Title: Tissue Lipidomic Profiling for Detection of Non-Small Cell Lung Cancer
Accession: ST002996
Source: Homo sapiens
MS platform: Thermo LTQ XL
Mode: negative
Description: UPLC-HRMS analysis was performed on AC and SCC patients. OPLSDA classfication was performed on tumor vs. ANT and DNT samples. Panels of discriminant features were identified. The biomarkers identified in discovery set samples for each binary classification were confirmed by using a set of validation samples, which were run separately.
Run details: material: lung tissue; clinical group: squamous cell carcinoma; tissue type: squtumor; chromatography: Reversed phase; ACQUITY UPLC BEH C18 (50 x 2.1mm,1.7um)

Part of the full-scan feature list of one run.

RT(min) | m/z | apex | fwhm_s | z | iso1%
6.50 | 809.5187 | 1.1e6 | 17 | - | -
6.50 | 812.5524 | 7.0e5 | 13 | 1 | 51
6.52 | 828.5766 | 2.0e7 | 41 | 1 | 49
6.52 | 835.5340 | 1.1e7 | 24 | - | -
6.52 | 823.5494 | 9.2e5 | 17 | - | -
6.56 | 831.5858 | 5.9e5 | 39 | - | -
6.61 | 885.5521 | 1.2e8 | 32 | 1 | 51
6.61 | 749.5815 | 3.5e6 | 17 | 1 | 42
6.61 | 912.5699 | 2.1e6 | 30 | 1 | 34
6.61 | 889.5634 | 8.7e5 | 33 | - | -
6.63 | 721.5031 | 3.6e6 | 26 | 1 | 47
6.71 | 887.5572 | 1.9e7 | 32 | 1 | 23
6.71 | 738.5087 | 1.3e7 | 18 | 1 | 47
6.71 | 911.5659 | 3.6e6 | 32 | - | -
6.71 | 885.4610 | 7.0e5 | 30 | 1 | 44
6.73 | 568.4949 | 1.5e6 | 16 | 1 | 45
6.82 | 764.5227 | 1.5e7 | 20 | 1 | 50
6.82 | 810.5668 | 7.4e6 | 17 | 1 | 51
6.91 | 761.5819 | 6.1e5 | 18 | 1 | 59
6.93 | 747.5185 | 2.3e7 | 30 | 1 | 36
6.93 | 760.5144 | 3.2e6 | 40 | 1 | 44
6.93 | 836.5828 | 2.7e6 | 17 | 1 | 47
6.93 | 797.5343 | 1.9e6 | 24 | 1 | 46
6.97 | 746.5139 | 1.9e7 | 18 | - | -
6.97 | 810.5298 | 1.1e7 | 27 | 1 | 48
6.97 | 836.5416 | 4.9e6 | 51 | 1 | 48
6.99 | 862.5543 | 6.5e6 | 23 | - | -
6.99 | 790.5645 | 8.6e5 | 20 | 1 | 47
6.99 | 791.5417 | 6.8e5 | 27 | 1 | 39
7.01 | 840.5760 | 1.8e6 | 14 | 1 | 55
7.03 | 773.5343 | 1.1e7 | 32 | 1 | 44
7.05 | 861.5507 | 1.3e7 | 23 | - | -
7.05 | 772.5292 | 4.7e6 | 20 | - | -
7.05 | 863.5572 | 2.0e6 | 23 | - | -
7.07 | 714.5087 | 5.9e6 | 18 | 1 | 50
7.10 | 112.9843 | 2.9e6 | 8 | - | -
7.14 | 740.5245 | 8.9e6 | 21 | 1 | 44
7.16 | 812.5816 | 6.8e6 | 17 | 1 | 50
7.16 | 192.0223 | 7.5e5 | 78 | - | -
7.16 | 930.6256 | 6.3e5 | 16 | 1 | 60
7.18 | 786.5668 | 1.8e6 | 17 | 1 | 42
7.22 | 838.5972 | 6.3e6 | 17 | 1 | 52
7.34 | 816.5776 | 1.4e6 | 20 | 1 | 48
7.37 | 854.5925 | 1.2e7 | 23 | 1 | 53
7.37 | 786.5302 | 8.9e6 | 37 | 1 | 48
7.37 | 878.5925 | 3.2e6 | 20 | 1 | 56
7.41 | 112.9842 | 4.7e6 | 27 | - | -
7.43 | 279.0892 | 9.9e5 | 38 | - | -
7.45 | 217.0479 | 5.8e5 | 36 | - | -
7.49 | 295.0646 | 6.5e5 | 30 | - | -
7.51 | 788.5818 | 1.4e6 | 18 | 1 | 45
7.53 | 880.6075 | 3.5e6 | 22 | 1 | 54
7.57 | 904.5941 | 1.1e6 | 20 | 1 | 52
7.59 | 126.9037 | 8.0e5 | 64 | - | -
7.61 | 790.5379 | 2.2e6 | 22 | 1 | 49
7.62 | 722.5145 | 5.6e7 | 22 | 1 | 47
7.68 | 599.5010 | 7.5e6 | 21 | 1 | 39
7.68 | 911.5663 | 2.7e6 | 23 | 1 | 58
7.68 | 536.5041 | 2.2e6 | 12 | 1 | 34
7.68 | 126.9037 | 1.0e6 | 8 | - | -
7.68 | 664.4179 | 9.8e5 | 10 | 1 | 36
7.70 | 582.5113 | 8.8e7 | 12 | 1 | 38
7.70 | 748.5293 | 2.1e7 | 24 | 1 | 52
7.70 | 887.5660 | 1.6e7 | 23 | 1 | 51
7.70 | 573.4853 | 2.6e6 | 22 | - | -
7.70 | 575.4819 | 8.8e5 | 22 | - | -
7.82 | 778.5617 | 5.1e7 | 19 | 1 | 47
7.82 | 752.5232 | 1.1e6 | 20 | 1 | 47
7.86 | 890.5757 | 5.7e5 | 23 | - | -
7.87 | 650.4985 | 2.0e7 | 19 | 1 | 41
7.87 | 572.4819 | 6.5e6 | 23 | - | -
7.87 | 775.5497 | 6.2e6 | 20 | 1 | 48
7.87 | 574.4780 | 1.9e6 | 23 | - | -
7.87 | 744.5197 | 7.3e5 | 14 | 1 | 41
7.89 | 718.5387 | 5.8e5 | 17 | 1 | 39
7.91 | 836.5453 | 1.1e7 | 15 | 1 | 50
7.91 | 608.5265 | 6.9e5 | 15 | 1 | 41
7.93 | 812.5456 | 2.6e7 | 15 | 1 | 49
7.93 | 112.9841 | 5.5e6 | 24 | - | -
7.93 | 676.5145 | 6.9e5 | 13 | 1 | 41
7.93 | 133.0130 | 6.5e5 | 18 | - | -
7.95 | 775.5981 | 1.5e6 | 24 | 1 | 48
7.99 | 804.5775 | 5.3e7 | 27 | 1 | 49
8.01 | 761.5360 | 1.1e6 | 16 | 1 | 41
8.03 | 112.9841 | 4.8e6 | 5 | - | -
8.03 | 880.6081 | 2.9e6 | 24 | 1 | 54
8.05 | 854.5926 | 2.1e7 | 22 | 1 | 52
8.05 | 698.5137 | 3.1e6 | 16 | 1 | 45
8.12 | 790.5399 | 7.1e6 | 18 | 1 | 53
8.14 | 913.5821 | 8.4e6 | 20 | 1 | 58
8.20 | 792.5523 | 2.4e6 | 21 | 1 | 43
8.28 | 838.5977 | 8.5e5 | 21 | 1 | 50
8.36 | 840.5680 | 1.9e6 | 23 | - | -
8.41 | 830.5930 | 3.0e7 | 35 | 1 | 51
8.41 | 838.5612 | 1.1e7 | 25 | 1 | 52
8.47 | 112.9842 | 5.9e6 | 28 | - | -
8.47 | 792.5806 | 5.9e5 | 12 | 1 | 44
8.51 | 584.5267 | 4.1e6 | 22 | 1 | 39
8.51 | 652.5142 | 2.1e6 | 16 | 1 | 41
8.51 | 601.5171 | 6.2e5 | 23 | - | -
